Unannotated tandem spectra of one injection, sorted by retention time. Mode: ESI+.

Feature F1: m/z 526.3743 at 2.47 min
mz_array: [526.375, 524.369, 508.363, 506.358, 341.304, 185.076, 184.073, 124.999]
intensity_array: [71, 100, 4, 17, 5, 4, 81, 4]

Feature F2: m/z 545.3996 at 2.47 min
mz_array: [545.400, 526.375, 524.368, 508.368, 506.358, 186.077, 185.077, 184.072]
intensity_array: [52, 100, 70, 7, 14, 4, 6, 27]

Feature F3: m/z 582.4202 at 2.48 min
mz_array: [582.423, 562.323, 546.352, 545.398, 524.369, 506.358, 503.250, 487.277, 341.305, 184.071]
intensity_array: [8, 41, 100, 4, 73, 3, 9, 68, 5, 10]

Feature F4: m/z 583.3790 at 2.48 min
mz_array: [583.384, 562.323, 546.351, 525.372, 524.369, 487.279, 219.174, 184.072]
intensity_array: [48, 17, 31, 14, 45, 20, 100, 6]

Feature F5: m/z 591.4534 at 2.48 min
mz_array: [591.460, 583.381, 562.318, 546.350, 525.371, 524.368, 506.364, 487.278, 219.174, 184.072]
intensity_array: [15, 59, 10, 25, 19, 33, 3, 15, 100, 3]

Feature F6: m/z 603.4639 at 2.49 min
mz_array: [603.467, 591.456, 583.382, 562.324, 546.352, 525.374, 524.366, 487.282, 339.221, 219.173]
intensity_array: [26, 70, 100, 25, 43, 33, 59, 24, 46, 86]

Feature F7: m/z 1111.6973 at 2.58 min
mz_array: [1111.697, 654.329, 637.304, 581.241, 546.352, 525.178, 487.279, 393.085, 337.023]
intensity_array: [22, 6, 68, 61, 100, 18, 3, 5, 4]

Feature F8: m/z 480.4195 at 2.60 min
mz_array: [480.423, 445.354, 435.348, 435.273, 427.357, 417.368, 417.223, 239.150, 184.070, 133.089]
intensity_array: [100, 11, 26, 3, 8, 6, 3, 45, 3, 13]

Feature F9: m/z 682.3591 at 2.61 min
mz_array: [682.362, 680.175, 659.287, 637.305, 581.243, 525.180]
intensity_array: [100, 1, 19, 17, 9, 2]

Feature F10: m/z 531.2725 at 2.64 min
mz_array: [531.271, 457.347, 452.392, 435.366, 411.178, 397.200, 263.126, 239.147, 133.064, 119.085]
intensity_array: [100, 81, 20, 9, 6, 10, 9, 12, 16, 80]

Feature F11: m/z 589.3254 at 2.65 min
mz_array: [589.322, 550.383, 533.277, 532.371, 531.271, 457.346, 397.196, 263.127, 184.072, 59.062]
intensity_array: [46, 100, 29, 7, 67, 22, 5, 5, 18, 27]

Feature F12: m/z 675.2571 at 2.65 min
mz_array: [675.255, 589.431, 589.323, 550.383, 533.279, 532.376, 531.271, 457.346, 452.388, 184.071]
intensity_array: [100, 4, 32, 33, 9, 2, 24, 6, 2, 2]

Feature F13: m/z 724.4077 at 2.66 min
mz_array: [724.405, 675.256, 589.322, 550.382, 533.278, 531.271, 88.113]
intensity_array: [100, 33, 5, 5, 1, 4, 19]

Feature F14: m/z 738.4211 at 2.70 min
mz_array: [738.420, 659.279, 637.302, 581.239, 525.174, 408.365, 391.340, 195.121, 177.111, 102.128]
intensity_array: [100, 1, 15, 6, 2, 16, 26, 23, 1, 15]

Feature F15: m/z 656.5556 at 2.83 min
mz_array: [656.564, 639.310, 583.246, 582.244, 576.330, 531.273, 527.184, 526.180]
intensity_array: [4, 100, 33, 7, 13, 33, 6, 3]

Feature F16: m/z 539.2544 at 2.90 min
mz_array: [539.260, 522.416, 483.191, 369.295, 231.074, 185.074, 184.072, 175.015, 159.079, 131.085]
intensity_array: [27, 6, 5, 100, 6, 7, 15, 8, 35, 10]

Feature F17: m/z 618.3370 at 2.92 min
mz_array: [597.444, 597.304, 579.493, 562.488, 531.271, 397.198, 317.266, 299.256, 263.125, 88.113]
intensity_array: [45, 39, 6, 9, 100, 12, 5, 8, 6, 43]

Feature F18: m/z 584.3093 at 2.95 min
mz_array: [584.308, 569.228, 539.248, 531.269, 411.182, 397.200, 307.119, 282.275, 263.126, 159.080]
intensity_array: [13, 23, 6, 100, 6, 9, 5, 5, 9, 6]

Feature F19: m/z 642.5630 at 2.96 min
mz_array: [642.562, 626.356, 619.485, 589.326, 531.274, 339.247, 317.267, 299.255, 281.246]
intensity_array: [11, 8, 100, 4, 6, 13, 4, 4, 3]

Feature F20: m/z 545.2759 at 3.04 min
mz_array: [538.383, 435.168, 397.196, 391.279, 383.328, 284.311, 284.291, 229.001, 184.072, 183.043]
intensity_array: [100, 39, 22, 14, 50, 19, 43, 20, 21, 21]

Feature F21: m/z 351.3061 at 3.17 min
mz_array: [351.306, 345.300, 345.220, 341.238, 341.093, 333.298, 329.242, 328.083, 327.288, 253.252]
intensity_array: [100, 4, 1, 2, 2, 2, 19, 2, 15, 2]

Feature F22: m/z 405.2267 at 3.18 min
mz_array: [405.225, 362.326, 351.306, 345.298, 327.288, 271.262, 253.252]
intensity_array: [3, 5, 19, 46, 100, 4, 18]

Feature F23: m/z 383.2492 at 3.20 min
mz_array: [383.247, 359.244, 341.235, 327.289, 327.074, 323.223, 302.302, 263.173, 177.045, 152.061]
intensity_array: [44, 64, 100, 99, 12, 22, 7, 5, 6, 7]

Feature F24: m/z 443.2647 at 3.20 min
mz_array: [443.263, 401.291, 383.328, 383.286, 383.254, 359.246, 345.227, 341.234, 327.286, 323.221]
intensity_array: [10, 14, 20, 12, 38, 66, 12, 100, 42, 22]

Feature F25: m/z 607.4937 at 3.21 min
mz_array: [594.478, 577.479, 559.467, 443.337, 401.291, 383.278, 383.258, 359.246, 341.235, 327.288]
intensity_array: [23, 65, 77, 34, 42, 44, 35, 59, 100, 41]

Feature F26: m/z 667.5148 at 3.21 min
mz_array: [667.514, 607.494, 577.475, 559.471, 443.339, 401.288, 383.281, 359.245, 341.234, 327.287]
intensity_array: [100, 57, 44, 42, 41, 24, 46, 49, 93, 26]

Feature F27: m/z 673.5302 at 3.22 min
mz_array: [673.530, 667.514, 607.493, 577.480, 559.469, 443.337, 383.280, 359.246, 341.234, 329.241]
intensity_array: [44, 58, 25, 16, 19, 16, 25, 21, 41, 100]

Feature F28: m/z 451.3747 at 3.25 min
mz_array: [451.373, 449.355, 449.278, 449.184, 407.261, 389.262, 367.281, 315.230, 243.019, 147.020]
intensity_array: [100, 12, 7, 5, 4, 11, 28, 3, 3, 3]

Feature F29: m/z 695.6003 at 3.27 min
mz_array: [695.598, 638.422, 635.453, 602.476, 602.353, 451.372, 351.306]
intensity_array: [16, 100, 4, 9, 93, 10, 75]

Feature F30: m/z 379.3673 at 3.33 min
mz_array: [379.370, 345.300, 345.264, 345.222, 328.072, 327.289, 313.309, 294.988, 262.978, 253.250]
intensity_array: [31, 26, 15, 13, 38, 100, 10, 13, 10, 27]

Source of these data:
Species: Homo sapiens
Material: plasma
Title: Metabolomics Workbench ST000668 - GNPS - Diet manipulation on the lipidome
